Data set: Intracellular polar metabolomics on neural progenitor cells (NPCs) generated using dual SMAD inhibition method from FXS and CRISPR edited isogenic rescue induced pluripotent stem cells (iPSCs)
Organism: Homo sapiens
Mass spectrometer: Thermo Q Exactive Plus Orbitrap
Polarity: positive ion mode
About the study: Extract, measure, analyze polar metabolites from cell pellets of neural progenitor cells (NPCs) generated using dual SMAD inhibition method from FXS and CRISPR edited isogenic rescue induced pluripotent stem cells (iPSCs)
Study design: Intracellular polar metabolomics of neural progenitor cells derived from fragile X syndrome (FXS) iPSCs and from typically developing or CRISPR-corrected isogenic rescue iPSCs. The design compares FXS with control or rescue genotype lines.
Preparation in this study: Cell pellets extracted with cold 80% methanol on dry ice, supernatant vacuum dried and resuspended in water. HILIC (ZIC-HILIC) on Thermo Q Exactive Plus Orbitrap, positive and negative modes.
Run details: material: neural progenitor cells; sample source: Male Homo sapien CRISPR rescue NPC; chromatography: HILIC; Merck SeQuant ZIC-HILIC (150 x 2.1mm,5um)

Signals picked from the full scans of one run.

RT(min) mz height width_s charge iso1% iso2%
2.93 417.252 7.6e4 20 - - -
2.95 327.201 4.3e5 33 - - -
2.95 481.204 1.9e5 47 - - -
2.95 569.256 1.3e5 9 - - -
2.95 222.112 1.2e5 36 - - -
2.95 130.050 1.1e5 114 - - -
2.95 180.113 1.1e5 9 - - -
2.95 313.175 9.0e4 11 - - -
2.97 363.141 1.8e5 39 - - -
2.97 137.107 9.5e4 17 - - -
2.97 400.243 7.9e4 21 - - -
2.97 124.041 6.8e4 10 - - -
3.00 268.119 3.7e5 185 - - -
3.00 435.164 1.0e5 16 - - -
3.02 454.212 1.5e5 50 - - -
3.02 341.180 8.9e4 19 - - -
3.02 516.301 8.3e4 10 - - -
3.04 497.235 4.3e5 68 - - -
3.04 319.115 1.5e5 63 - - -
3.04 477.309 1.3e5 56 - - -
3.04 174.128 1.2e5 178 - - -
3.04 451.193 1.0e5 30 - - -
3.04 119.085 8.6e4 21 - - -
3.04 192.069 8.4e4 13 - - -
3.07 257.113 2.4e5 185 - - -
3.07 366.160 1.7e5 69 - - -
3.07 177.095 1.4e5 177 - - -
3.07 525.231 9.3e4 30 - - -
3.07 266.123 8.2e4 14 - - -
3.09 216.087 1.1e5 47 - - -
3.09 542.265 9.7e4 7 - - -
3.09 223.154 8.9e4 19 - - -
3.12 187.144 5.4e5 7 - - -
3.12 150.128 1.5e5 49 - - -
3.12 135.092 1.2e5 16 - - -
3.12 180.102 1.1e5 40 - - -
3.12 208.154 1.1e5 21 - - -
3.12 118.091 9.2e4 21 - - -
3.12 186.222 8.9e4 9 - - -
3.12 137.082 8.2e4 20 - - -
3.12 268.127 7.6e4 21 - - -
3.14 113.071 4.1e5 150 - - -
3.14 355.063 1.6e5 11 - - -
3.14 115.050 9.7e4 40 - - -
3.14 384.222 7.6e4 14 - - -
3.16 358.207 3.6e5 66 - - -
3.16 349.125 2.6e5 31 - - -
3.16 284.170 2.5e5 59 - - -
3.16 297.154 2.1e5 34 - - -
3.16 305.099 2.1e5 50 - - -
3.16 240.152 1.6e5 118 - - -
3.16 174.112 1.3e5 34 - - -
3.16 311.170 1.2e5 44 - - -
3.16 235.080 8.4e4 14 - - -
3.16 226.107 8.1e4 34 - - -
3.16 257.149 7.8e4 23 - - -
3.16 192.113 7.6e4 9 - - -
3.16 209.128 7.2e4 10 - - -
3.19 198.080 5.3e5 137 - - -
3.19 119.060 1.1e5 87 - - -
3.19 135.055 1.0e5 10 - - -
3.19 154.050 9.6e4 34 - - -
3.19 131.082 8.6e4 36 - - -
3.19 190.050 8.4e4 43 - - -
3.19 240.142 7.2e4 17 - - -
3.19 237.123 6.7e4 9 - - -
3.19 227.139 6.5e4 10 - - -
3.21 124.052 1.4e5 21 - - -
3.21 111.044 1.3e5 187 - - -
3.21 178.098 1.1e5 26 - - -
3.21 196.097 8.9e4 43 - - -
3.21 132.121 7.9e4 13 - - -
3.21 203.139 7.6e4 11 - - -
3.23 105.045 1.4e5 177 - - -
3.23 279.159 1.2e5 110 - - -
3.23 129.055 7.9e4 13 - - -
3.23 195.076 7.3e4 19 - - -
3.26 119.035 7.2e4 17 - - -
3.28 167.093 6.1e5 19 - - -
3.28 210.196 1.1e5 73 - - -
3.28 250.118 6.6e4 17 - - -
3.31 314.180 2.8e5 61 - - -
3.31 335.110 2.4e5 50 - - -
3.31 348.326 2.0e5 26 - - -
3.31 423.162 1.6e5 64 - - -
3.31 242.284 1.2e5 89 - - -
3.31 365.206 9.7e4 26 - - -
3.31 214.107 9.2e4 40 - - -
3.31 127.050 6.4e4 10 - - -
3.33 148.043 1.6e5 19 - - -
3.33 170.092 1.4e5 16 - - -
3.33 147.055 9.0e4 29 - - -
3.33 339.373 8.4e4 19 - - -
3.33 251.102 7.2e4 20 - - -
3.33 192.065 7.1e4 20 - - -
3.35 178.133 2.2e5 43 - - -
3.35 267.144 1.4e5 83 - - -
3.35 177.139 9.6e4 54 - - -
3.35 124.041 6.1e4 16 - - -
3.38 119.049 2.8e5 41 - - -
